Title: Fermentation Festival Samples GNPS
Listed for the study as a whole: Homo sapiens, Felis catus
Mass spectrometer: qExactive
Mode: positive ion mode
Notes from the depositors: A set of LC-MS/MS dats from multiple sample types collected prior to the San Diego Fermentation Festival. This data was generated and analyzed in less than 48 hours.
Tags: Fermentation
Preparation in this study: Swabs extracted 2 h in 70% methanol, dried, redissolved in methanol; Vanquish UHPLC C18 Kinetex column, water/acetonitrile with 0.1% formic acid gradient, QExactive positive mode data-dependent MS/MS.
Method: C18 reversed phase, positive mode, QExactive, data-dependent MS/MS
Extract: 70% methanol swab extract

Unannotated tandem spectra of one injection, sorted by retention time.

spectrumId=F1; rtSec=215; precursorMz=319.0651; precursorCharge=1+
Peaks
105.034 11
220.992 24
243.013 16
261.023 100
275.039 21
301.054 13
319.065 9

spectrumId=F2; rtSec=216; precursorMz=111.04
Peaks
111.044 66
111.081 100

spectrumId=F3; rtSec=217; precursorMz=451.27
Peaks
125.097 1
165.090 1
225.111 1
235.095 2
251.125 8
291.156 3
309.166 10
335.182 41
349.201 3
375.216 2
377.193 6
393.224 13
433.259 6
451.268 100

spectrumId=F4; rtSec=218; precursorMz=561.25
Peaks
179.001 7
197.012 30
215.022 13
237.043 6
277.075 8
295.085 79
313.095 21
323.080 100
341.090 14
399.109 6

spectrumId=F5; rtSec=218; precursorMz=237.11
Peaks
105.034 100
115.075 22
163.075 55

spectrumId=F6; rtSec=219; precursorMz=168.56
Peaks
105.034 100
106.037 5
112.991 10
115.007 5
131.001 7
133.017 6

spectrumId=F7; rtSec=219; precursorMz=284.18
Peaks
105.034 38
106.037 6
117.091 4
155.127 3
163.075 100
179.001 5
197.011 25
215.022 4

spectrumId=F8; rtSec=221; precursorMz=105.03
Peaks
103.054 4
105.034 100

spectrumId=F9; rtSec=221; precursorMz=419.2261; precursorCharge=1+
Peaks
107.086 9
111.081 27
125.096 62
129.091 8
135.080 5
139.075 11
149.060 5
153.091 9
157.086 39
171.101 20
175.096 55
189.112 71
213.112 86
227.127 100
231.122 41
245.138 50
383.207 17
401.217 20

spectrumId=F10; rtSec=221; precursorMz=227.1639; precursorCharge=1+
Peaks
107.086 59
109.101 100
111.081 24
121.101 31
123.080 37
125.060 23
125.096 90
127.111 19
133.101 20
135.081 20
135.117 19
149.133 43
151.112 38
153.055 28
163.111 18
167.143 74
173.132 18
181.178 20
189.112 34
191.143 23
209.117 17
209.154 39

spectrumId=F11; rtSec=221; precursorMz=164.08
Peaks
105.034 45
106.037 100
116.966 10
117.966 15
139.982 19
140.982 66
164.079 55

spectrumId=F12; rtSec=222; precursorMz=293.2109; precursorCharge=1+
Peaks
105.070 28
107.086 67
109.101 32
119.086 39
121.101 40
123.081 38
125.096 46
127.112 27
133.101 45
135.116 28
137.096 33
145.101 39
147.117 46
149.096 60
151.112 73
159.117 33
161.096 27
163.111 53
177.127 36
257.190 26
275.200 100
293.210 91

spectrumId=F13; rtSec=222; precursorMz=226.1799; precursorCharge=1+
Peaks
107.086 19
109.101 6
110.096 6
111.081 8
114.091 7
121.101 20
124.112 9
128.107 5
135.117 5
138.128 6
163.148 47
173.133 13
176.096 6
180.139 5
180.174 100
181.158 16
185.100 12
190.159 6
194.107 8
198.185 13
208.170 7
226.180 87

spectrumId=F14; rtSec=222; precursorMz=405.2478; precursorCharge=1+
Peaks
107.086 20
125.096 100
135.081 7
143.107 16
153.091 11
171.101 24
189.112 92
199.133 5
217.143 53
227.127 44
245.138 46
277.182 3
295.191 3
369.226 15
387.238 27

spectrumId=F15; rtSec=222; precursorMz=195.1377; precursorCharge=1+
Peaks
105.034 7
105.070 17
107.050 10
107.086 53
109.065 8
109.101 15
111.080 13
117.070 26
119.085 17
121.065 13
121.101 28
131.085 31
133.101 80
135.081 15
135.117 100
149.096 9
149.132 72
151.112 16
159.117 58
177.091 7
177.127 52
195.138 98

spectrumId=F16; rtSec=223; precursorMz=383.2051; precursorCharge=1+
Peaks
107.086 30
109.065 21
109.101 22
111.081 40
121.101 17
123.080 19
125.096 100
133.101 10
135.080 20
139.075 25
149.096 22
153.091 20
157.086 47
163.075 16
171.102 34
175.097 56
189.112 83
213.112 81
227.127 69
231.122 16
245.138 21
383.201 90

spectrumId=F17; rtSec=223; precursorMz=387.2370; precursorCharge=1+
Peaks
107.086 27
111.081 4
125.096 100
135.080 8
143.107 8
153.091 10
171.101 15
189.112 48
199.132 3
227.127 9
245.138 4
387.234 5

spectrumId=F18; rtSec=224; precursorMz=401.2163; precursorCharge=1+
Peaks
107.086 18
111.081 54
121.065 4
125.096 100
129.091 10
135.080 9
139.075 13
143.106 5
153.091 8
157.086 38
171.101 15
175.096 52
189.112 51
213.112 27
227.127 33
383.205 5
401.215 45

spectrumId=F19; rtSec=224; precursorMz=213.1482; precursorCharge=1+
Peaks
105.070 13
107.086 81
109.065 8
109.101 16
111.081 35
117.070 27
119.086 7
121.065 9
121.101 48
123.117 16
131.085 30
133.101 54
135.080 7
135.117 60
149.132 100
151.111 6
157.086 13
159.117 54
167.143 10
175.097 12
177.127 26
195.138 19

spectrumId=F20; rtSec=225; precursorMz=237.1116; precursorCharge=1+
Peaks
105.034 70
115.075 100
125.023 6
135.080 4
163.075 40
185.101 3
219.137 3

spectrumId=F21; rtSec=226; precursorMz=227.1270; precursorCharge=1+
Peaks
107.086 16
109.101 17
119.085 4
121.101 7
123.081 7
123.117 5
125.060 7
125.096 50
133.101 4
135.080 7
135.117 4
145.101 4
149.132 5
151.111 10
153.054 8
153.091 4
171.101 12
189.112 30
191.143 5
209.116 5
209.154 9
227.127 100

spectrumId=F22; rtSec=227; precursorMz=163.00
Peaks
105.034 60
116.966 18
139.982 100

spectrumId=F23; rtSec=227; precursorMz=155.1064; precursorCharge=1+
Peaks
107.086 5
109.101 100
111.081 9
113.964 20
119.085 5
131.974 4
137.096 11
155.106 10

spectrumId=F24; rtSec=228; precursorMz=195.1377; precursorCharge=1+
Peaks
105.034 3
105.070 20
107.086 60
109.065 7
109.101 7
111.081 14
117.070 29
119.086 9
121.065 11
121.101 26
123.117 10
131.085 34
133.101 100
135.080 15
135.117 100
149.096 6
149.132 81
151.112 13
159.117 68
177.127 49
195.138 99

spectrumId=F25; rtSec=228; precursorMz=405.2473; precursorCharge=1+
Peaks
107.086 22
125.096 100
135.080 6
143.106 15
153.091 12
171.101 32
189.112 86
199.133 6
217.143 35
227.127 46
245.138 41
277.180 3
295.191 4
369.227 18
387.238 30

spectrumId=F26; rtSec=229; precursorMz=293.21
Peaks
105.070 31
107.086 53
109.101 33
119.086 34
121.101 35
123.042 38
123.081 34
125.096 28
131.086 27
133.101 32
135.117 23
137.096 37
145.101 33
147.117 44
149.096 38
151.112 65
159.117 26
163.111 37
177.127 29
257.189 29
275.200 91
293.210 100

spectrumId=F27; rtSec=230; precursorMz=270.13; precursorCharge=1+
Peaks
176.143 47
184.052 12
194.073 6
212.083 58
252.114 100

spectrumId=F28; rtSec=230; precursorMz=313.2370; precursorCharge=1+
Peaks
105.070 27
107.086 64
109.101 100
111.081 27
119.086 51
121.101 73
123.081 46
123.117 34
125.096 64
133.101 35
135.117 55
137.096 49
139.112 64
147.117 39
149.132 37
151.112 29
155.106 38
165.128 29
173.117 34
249.222 27
277.216 89
295.225 26

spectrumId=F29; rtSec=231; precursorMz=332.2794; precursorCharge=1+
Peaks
105.070 12
107.086 13
109.102 20
121.101 22
123.080 4
123.117 5
125.096 6
127.075 6
128.070 4
131.085 12
135.117 19
149.060 42
205.195 5
209.059 23
248.237 11
253.086 42
260.238 15
278.247 46
296.258 77
314.215 5
314.230 5
314.268 100

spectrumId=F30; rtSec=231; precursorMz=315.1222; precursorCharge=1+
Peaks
105.034 5
125.096 3
149.060 11
153.070 4
209.059 100
253.085 85
